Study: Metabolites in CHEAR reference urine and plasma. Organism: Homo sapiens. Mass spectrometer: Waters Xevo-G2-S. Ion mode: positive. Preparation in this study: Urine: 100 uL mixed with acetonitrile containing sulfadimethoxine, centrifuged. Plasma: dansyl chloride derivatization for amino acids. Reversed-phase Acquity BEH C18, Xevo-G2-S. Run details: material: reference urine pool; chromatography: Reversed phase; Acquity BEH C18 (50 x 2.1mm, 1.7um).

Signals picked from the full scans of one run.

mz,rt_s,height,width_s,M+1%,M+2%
155.064,104,7.6e2,7,-,-
648.620,104,7.4e2,10,-,-
1089.976,104,6.7e2,7,-,-
1008.225,104,6.5e2,7,-,-
1004.740,104,6.4e2,14,-,-
1174.260,104,6.0e2,6,-,-
907.181,104,5.6e2,13,-,-
1012.887,104,5.5e2,10,-,-
1131.214,104,5.5e2,8,-,-
1094.925,104,4.1e2,12,-,-
1178.623,104,3.9e2,12,-,-
379.992,104,3.4e2,8,-,-
880.256,105,1.4e3,16,-,-
168.078,105,1.0e3,23,-,-
1173.922,105,9.4e2,8,-,-
1005.685,105,8.4e2,8,-,-
755.264,105,8.3e2,12,-,-
892.204,105,8.0e2,23,-,-
1008.213,105,7.8e2,16,-,-
522.606,105,7.3e2,6,-,-
782.150,105,7.2e2,9,-,-
1089.300,105,7.0e2,18,-,-
153.055,105,5.1e2,5,-,-
297.035,105,4.8e2,9,-,-
1174.602,105,4.0e2,6,-,-
1185.952,105,3.7e2,13,-,-
583.088,105,3.6e2,9,-,-
1014.235,105,2.8e2,9,-,-
255.060,106,1.5e3,13,-,-
501.136,106,1.4e3,11,-,-
118.090,106,7.1e2,20,-,-
891.676,106,6.4e2,11,64,-
127.055,106,6.3e2,9,-,-
629.618,106,6.2e2,16,-,-
1016.713,106,5.7e2,18,-,-
1172.904,106,4.7e2,23,157,-
1179.951,106,4.0e2,14,-,-
781.108,106,3.7e2,8,-,-
630.657,106,3.7e2,17,-,-
892.711,106,3.5e2,8,-,-
